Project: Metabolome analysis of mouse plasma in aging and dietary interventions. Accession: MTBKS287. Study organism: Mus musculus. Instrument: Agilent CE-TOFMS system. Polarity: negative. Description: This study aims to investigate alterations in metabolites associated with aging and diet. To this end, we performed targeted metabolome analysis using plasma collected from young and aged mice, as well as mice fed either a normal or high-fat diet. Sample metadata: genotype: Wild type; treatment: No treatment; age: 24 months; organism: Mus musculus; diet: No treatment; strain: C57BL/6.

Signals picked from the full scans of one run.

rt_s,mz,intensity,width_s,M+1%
1272,58.875,4.4e3,7,-
1272,60.505,4.3e3,4,-
1272,92.133,7.8e3,7,-
1272,77.022,2.4e3,6,-
1272,121.876,1.5e3,5,-
1272,96.970,1.5e3,19,-
1273,120.174,8.1e3,5,-
1273,121.780,1.5e3,7,-
1274,120.998,2.5e3,6,-
1274,61.798,1.5e3,7,-
1275,61.182,2.5e3,4,-
1275,118.319,2.2e3,7,-
1275,122.119,1.5e3,5,-
1275,61.738,1.5e3,5,-
1276,61.300,2.2e3,6,-
1276,118.965,1.8e3,5,-
1276,194.984,1.5e3,8,-
1277,58.576,3.4e3,7,-
1277,61.884,1.5e3,5,-
1278,120.787,3.2e3,5,-
1278,60.212,6.9e3,7,-
1278,123.994,2.2e3,9,-
1278,61.419,2.0e3,5,-
1279,61.346,2.0e3,5,-
1280,121.561,1.8e3,5,-
1280,73.030,1.5e3,35,-
1281,307.113,2.7e3,15,-
1282,92.134,7.8e3,3,-
1282,61.191,2.5e3,6,-
1282,121.228,2.5e3,6,-
1282,118.351,2.1e3,3,-
1282,92.504,1.5e3,6,-
1282,60.089,1.1e4,7,-
1282,60.701,3.2e3,7,-
1282,118.807,1.7e3,9,-
1283,92.482,1.6e3,5,-
1284,118.864,1.8e3,5,-
1284,119.963,7.7e3,9,-
1285,120.895,2.9e3,7,-
1285,121.626,1.9e3,5,-
1285,106.022,1.8e3,128,-
1285,61.519,1.8e3,9,-
1285,61.670,1.7e3,5,-
1285,61.880,1.5e3,3,-
1286,121.542,1.9e3,7,-
1286,89.025,1.6e3,17,-
1287,61.091,3.3e3,5,-
1287,92.292,2.8e3,9,-
1287,121.773,1.5e3,7,-
1288,60.149,7.9e3,5,-
1288,92.192,3.7e3,20,-
1288,194.984,1.6e3,13,-
1288,61.647,1.6e3,5,-
1288,58.741,4.4e3,5,-
1288,60.610,3.6e3,6,-
1289,60.293,5.6e3,11,-
1289,118.376,2.3e3,5,-
1289,118.017,2.0e3,3,-
1290,120.174,8.2e3,5,-
1290,60.185,7.2e3,22,-
1290,120.704,3.5e3,5,-
1290,118.642,1.9e3,15,-
1290,144.992,1.7e3,7,-
1292,120.793,3.2e3,5,-
1292,118.275,2.1e3,8,-
1292,60.384,5.0e3,5,-
1293,59.744,1.2e4,6,-
1293,61.629,1.7e3,5,-
1294,60.275,5.9e3,3,-
1294,118.136,2.2e3,6,-
1294,118.693,1.8e3,5,-
1296,61.775,1.5e3,5,-
1296,120.959,2.6e3,5,-
1297,59.896,8.5e3,4,-
1297,58.973,4.5e3,5,-
1297,118.610,2.1e3,9,-
1297,96.970,1.5e3,11,-
1297,112.989,1.4e3,15,-
1298,120.780,3.2e3,5,-
1298,118.959,1.8e3,4,-
1298,61.432,2.0e3,5,-
1299,92.134,8.5e3,5,-
1299,60.519,4.1e3,7,-
1299,92.337,2.5e3,5,-
1300,60.818,3.0e3,7,-
1300,123.992,2.2e3,14,-
1300,137.044,1.4e3,13,-
1300,60.167,7.2e3,11,-
1300,120.346,5.2e3,5,-
1300,120.748,3.2e3,6,-
1301,61.683,1.6e3,8,-
1302,60.646,3.6e3,4,-
1302,121.164,2.9e3,7,-
1302,60.964,2.7e3,6,-
1302,118.642,1.8e3,8,-
1302,121.703,1.6e3,3,-
1303,121.177,2.7e3,7,-
1303,61.473,1.9e3,7,-
1304,58.474,2.0e3,4,-
1304,61.610,1.7e3,7,-
1304,61.875,1.4e3,4,-
1304,60.185,7.0e3,13,-
1305,682.023,2.1e3,89,-
1306,121.311,2.5e3,7,-
1306,194.984,1.5e3,7,-
1306,118.269,2.3e3,6,-
1306,123.991,1.8e3,6,-
1307,121.831,1.6e3,5,-
1307,61.921,1.4e3,5,-
1308,60.574,3.8e3,4,-
1308,61.437,1.9e3,5,-
1308,61.601,1.8e3,7,-
1308,61.848,1.5e3,5,-
1308,62.086,1.5e3,7,-
1308,119.772,1.0e4,5,-
1308,121.446,1.9e3,11,-
1308,62.063,1.5e3,7,-
1310,120.972,2.6e3,7,-
1311,106.018,1.7e3,7,-
1312,60.755,3.3e3,9,-
1312,92.550,1.6e3,9,-
1312,120.244,6.2e3,7,-
1312,122.048,2.8e3,9,-
1312,92.292,2.7e3,7,-
1313,60.646,3.5e3,7,-
1313,61.628,1.7e3,5,-
1314,60.384,4.8e3,9,-
1314,92.521,1.5e3,7,-
1314,61.766,1.5e3,6,-
1315,58.670,4.1e3,5,-
1315,92.214,3.3e3,7,-
1315,92.280,2.7e3,5,-
1315,61.474,1.9e3,3,-
1315,155.005,1.5e3,11,-
1316,92.337,2.5e3,7,-
1316,121.805,1.7e3,7,-
1317,61.519,1.8e3,7,-
1318,120.282,6.0e3,9,-
1318,61.091,3.6e3,34,-
1318,61.136,2.7e3,4,-
1318,121.408,2.1e3,9,-
1319,118.250,2.3e3,8,-
1320,60.791,3.1e3,13,-
1320,120.940,2.6e3,5,-
1320,118.769,1.8e3,5,-
1321,61.601,1.7e3,7,-
1322,60.149,7.5e3,4,-
1322,92.163,4.4e3,5,-
1322,155.000,1.5e3,12,-
1322,121.985,1.4e3,5,-
1322,61.113,3.0e3,15,-
1322,61.227,2.4e3,4,-
1323,60.167,7.2e3,7,-
1323,118.174,2.2e3,7,-
1324,92.134,8.2e3,5,-
1324,137.044,1.8e3,19,-
1324,60.610,3.6e3,7,-
1324,61.702,1.6e3,6,-
1325,60.764,3.0e3,7,-
1325,61.141,2.7e3,5,-
1325,118.959,2.0e3,3,-
1326,61.729,1.7e3,7,-
1328,60.257,6.1e3,7,-
1328,194.984,1.6e3,17,-
1328,119.976,7.2e3,7,-
1328,61.191,2.5e3,7,-
1329,59.915,8.6e3,7,-
1329,60.302,5.9e3,10,-
1329,118.187,2.2e3,5,-
1329,62.132,1.4e3,8,-
1330,120.857,2.9e3,7,-
1330,118.909,1.7e3,9,-
1330,155.005,1.7e3,33,-
1331,121.138,3.1e3,6,-
1332,60.334,5.3e3,7,-
1332,61.090,3.3e3,7,-
1332,123.990,2.2e3,15,-
1332,194.989,1.5e3,16,-
1333,121.574,1.8e3,3,-
1333,89.024,1.5e3,17,-
1334,92.192,3.8e3,33,-
1334,61.236,2.3e3,7,-
1334,92.420,2.0e3,8,-
1334,61.683,1.7e3,7,-
1334,60.447,4.4e3,5,-
1334,61.711,1.5e3,5,-
1335,61.756,1.5e3,7,-
1336,118.477,2.0e3,6,-
1336,120.307,5.8e3,7,-
1336,60.864,2.8e3,5,-
1336,123.994,1.9e3,9,-
1336,144.996,1.4e3,19,-
1337,60.167,7.0e3,7,-
1338,119.696,1.2e4,4,-
1338,120.959,2.6e3,7,-
1338,61.483,1.8e3,7,-
1339,92.148,7.4e3,5,-
1339,58.572,3.2e3,5,-
1339,92.292,2.7e3,9,-
1339,118.972,2.0e3,12,-
